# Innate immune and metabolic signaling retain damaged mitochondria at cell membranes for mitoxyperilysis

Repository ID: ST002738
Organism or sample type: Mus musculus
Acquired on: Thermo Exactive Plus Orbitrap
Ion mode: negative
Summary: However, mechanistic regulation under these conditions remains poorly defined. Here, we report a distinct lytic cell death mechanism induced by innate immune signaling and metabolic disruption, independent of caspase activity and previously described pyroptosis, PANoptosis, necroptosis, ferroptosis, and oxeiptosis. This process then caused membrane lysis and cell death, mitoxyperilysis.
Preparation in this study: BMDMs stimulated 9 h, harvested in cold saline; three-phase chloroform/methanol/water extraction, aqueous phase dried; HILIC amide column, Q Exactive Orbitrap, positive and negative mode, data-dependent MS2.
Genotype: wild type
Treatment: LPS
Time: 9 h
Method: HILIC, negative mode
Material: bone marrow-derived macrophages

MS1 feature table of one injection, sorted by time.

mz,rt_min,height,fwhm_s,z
92.9279,0.17,2.1e5,13,-
94.9250,0.17,1.1e5,13,-
119.9469,0.21,1.9e5,38,-
134.8946,0.21,1.2e5,23,-
201.9060,0.26,4.0e4,40,-
161.9136,1.35,6.9e4,124,-
61.9826,1.99,4.0e4,23,-
146.9660,2.03,5.6e5,126,-
411.0871,2.11,3.9e5,15,1
248.9729,2.11,4.7e4,10,-
489.2769,2.15,4.8e5,12,1
98.9490,2.15,3.0e5,10,-
161.0243,2.15,2.2e5,10,1
280.9520,2.15,1.5e5,10,-
100.9460,2.15,7.5e4,10,-
299.9421,2.15,6.8e4,10,-
557.1608,2.15,5.6e4,17,1
283.1096,2.15,4.1e4,10,-
105.9894,2.20,5.0e5,10,-
435.9574,2.20,2.5e5,12,1
230.9966,2.20,1.2e5,15,-
321.2103,2.24,8.0e5,10,1
201.0227,2.24,7.3e5,12,1
349.2417,2.24,4.6e5,10,1
215.0383,2.24,3.3e5,10,-
335.2260,2.24,2.7e5,7,1
283.2639,2.24,1.8e5,62,1
248.9894,2.24,1.7e5,12,1
377.2729,2.24,1.3e5,10,-
79.9568,2.24,1.3e5,12,-
199.0070,2.24,8.2e4,12,-
347.2259,2.24,7.5e4,7,-
232.9946,2.24,5.4e4,12,-
191.1077,2.24,5.3e4,60,-
257.0486,2.24,5.1e4,12,-
363.2572,2.24,4.9e4,7,-
93.0342,2.24,4.7e4,12,-
375.2573,2.24,4.4e4,7,-
256.2360,2.24,4.1e4,62,-
271.9843,2.24,3.7e4,10,-
203.0019,2.28,8.5e5,15,1
281.0592,2.28,4.9e5,15,2
309.1738,2.28,4.1e5,12,1
279.1632,2.28,2.5e5,12,1
370.0752,2.28,1.5e5,12,1
337.2051,2.28,1.5e5,15,1
307.1945,2.28,1.2e5,10,1
146.9875,2.28,1.2e5,15,-
188.0066,2.28,9.1e4,12,-
217.0174,2.28,9.0e4,15,-
197.0202,2.28,8.8e4,10,-
269.1390,2.28,7.1e4,12,-
423.2782,2.28,6.9e4,10,-
381.2314,2.28,6.7e4,10,-
214.0720,2.28,6.2e4,15,-
112.9880,2.28,6.2e4,38,-
197.0310,2.28,6.2e4,12,-
395.2472,2.28,4.9e4,10,-
369.0436,2.28,3.9e4,15,-
282.0571,2.28,3.8e4,12,2
212.9791,2.32,1.1e6,12,1
371.0594,2.32,9.9e5,12,1
272.1190,2.32,1.7e5,12,2
227.9970,2.32,1.5e5,12,1
353.2001,2.32,1.3e5,10,-
365.1638,2.32,6.2e4,7,-
367.2156,2.32,3.6e4,10,-
337.0538,2.36,2.6e5,15,1
146.9084,2.36,1.9e5,12,-
209.0852,2.36,1.8e5,12,-
140.0353,2.36,1.8e5,12,-
463.2885,2.36,1.5e5,10,-
252.0730,2.36,1.2e5,12,-
287.1425,2.36,1.1e5,15,-
280.1347,2.36,9.7e4,17,2
237.1164,2.36,7.6e4,10,-
154.9841,2.36,6.9e4,12,-
223.1008,2.36,6.2e4,10,-
397.2263,2.36,5.3e4,10,-
229.0537,2.36,4.8e4,12,-
188.0023,2.36,4.2e4,12,-
183.0047,2.40,6.3e5,10,1
118.9925,2.40,4.5e5,10,-
213.9638,2.40,4.4e5,15,1
162.9824,2.40,4.1e5,12,-
181.0540,2.40,2.1e5,12,1
274.1247,2.40,1.2e5,22,2
351.1633,2.40,1.0e5,15,-
167.0019,2.40,8.6e4,22,-
231.0330,2.40,8.6e4,15,-
279.1268,2.40,6.0e4,12,-
195.0696,2.40,4.0e4,12,-
226.0178,2.44,3.0e5,12,1
265.0748,2.44,2.5e5,17,1
161.9868,2.44,4.8e4,15,-
212.0023,2.49,9.3e5,12,1
168.9813,2.49,1.1e5,20,-
216.9941,2.49,9.2e4,22,-
96.9599,2.49,7.9e4,30,-
239.0958,2.49,7.3e4,12,-
355.0643,2.49,5.4e4,15,1
133.9917,2.49,4.5e4,25,-
166.0222,2.49,4.3e4,15,-
266.1189,2.49,4.0e4,22,2
250.0751,2.49,3.9e4,12,-
259.1112,2.53,1.1e5,22,-
273.1337,2.53,8.7e4,25,1
230.0126,2.53,8.4e4,25,-
152.9863,2.53,8.2e4,52,-
481.2988,2.53,7.5e4,12,-
167.0382,2.53,6.6e4,15,-
298.9992,2.53,5.5e4,12,-
171.1390,2.53,5.2e4,60,-
199.0281,2.53,3.7e4,17,-
242.0127,2.57,4.8e5,17,1
196.0107,2.57,2.9e5,15,-
353.2153,2.57,8.1e4,15,1
60.0166,2.57,6.1e4,52,-
281.1426,2.57,5.9e4,12,-
247.0279,2.57,3.9e4,15,-
236.0961,2.61,8.5e5,10,1
154.0509,2.61,1.2e5,17,-
269.0849,2.61,5.7e4,10,-
153.0227,2.61,4.5e4,20,-
407.1873,2.61,3.7e4,15,-
251.0956,2.65,1.7e5,12,1
183.0116,2.65,1.2e5,15,-
417.2101,2.65,3.8e4,10,-
84.9510,2.69,7.5e5,28,-
139.0070,2.69,4.6e5,10,1
188.9863,2.69,3.0e5,17,1
222.0770,2.69,1.0e5,7,-
255.0694,2.69,4.9e4,15,-
337.1838,2.69,4.2e4,15,1
393.1715,2.69,3.9e4,17,1
197.0488,2.73,1.4e5,18,-
181.9918,2.73,1.1e5,15,-
157.1233,2.73,9.6e4,60,-
397.2052,2.73,8.2e4,15,1
241.0538,2.73,6.4e4,10,-
323.1684,2.73,4.4e4,30,-
213.0323,2.78,2.8e5,18,1
227.0382,2.78,4.8e4,13,-
255.2327,2.82,2.4e5,60,-
181.0176,2.82,2.0e5,47,-
183.0331,2.82,6.2e4,35,-
473.2823,2.86,3.3e5,10,1
155.0017,2.86,4.0e4,47,-
121.0295,2.90,2.0e5,55,-
315.1364,2.90,1.6e5,10,1
124.9914,2.90,1.4e5,22,-
233.1545,2.90,1.3e5,55,1
283.1371,2.90,5.2e4,20,1
143.1077,2.90,4.1e4,65,-
112.9992,2.90,4.1e4,65,-
75.0084,2.90,4.0e4,55,-
309.1525,2.90,3.7e4,27,1
135.9710,2.94,9.1e5,166,-
141.0170,2.94,4.3e5,23,1
146.9660,2.94,2.2e5,18,-
85.0292,2.94,1.3e5,87,-
277.1442,2.94,1.0e5,10,1
119.9469,2.94,7.2e4,17,-
116.9724,2.94,5.3e4,15,-
143.9913,2.94,4.8e4,20,-
197.0124,2.94,4.5e4,27,-
169.0869,2.94,4.2e4,60,-
339.1634,2.94,4.0e4,17,-
204.9730,2.99,7.7e4,12,-
207.0120,3.03,1.6e5,15,1
213.0226,3.03,5.1e4,15,-
335.1897,3.03,5.0e4,10,-
389.1006,3.03,4.7e4,25,-
365.0561,3.07,5.1e4,22,-
250.0635,3.11,8.4e4,15,1
158.9390,3.11,5.8e4,117,-
306.9559,3.11,3.9e4,12,-
637.1854,3.15,1.8e5,12,1
213.0437,3.15,1.5e5,40,-
310.1045,3.15,1.2e5,15,-
306.0893,3.15,8.2e4,15,-
227.9971,3.15,8.1e4,25,-
161.0242,3.15,7.6e4,15,-
111.9751,3.15,5.9e4,27,-
187.0395,3.15,5.6e4,15,-
311.0916,3.15,4.4e4,17,-
263.0706,3.15,4.2e4,17,-
76.9009,3.15,4.0e4,12,-
392.0749,3.19,1.8e5,20,1
199.0069,3.19,1.4e5,30,-
307.1571,3.19,7.2e4,12,-
307.0396,3.19,6.5e4,12,1
215.0020,3.19,6.4e4,15,-
250.0607,3.19,5.8e4,20,1
293.1795,3.19,4.5e4,30,-
357.1012,3.23,1.3e5,22,-
180.0336,3.23,7.7e4,15,-
79.9569,3.23,4.2e4,30,-
115.0036,3.27,7.2e4,49,-
249.1492,3.27,4.0e4,22,-
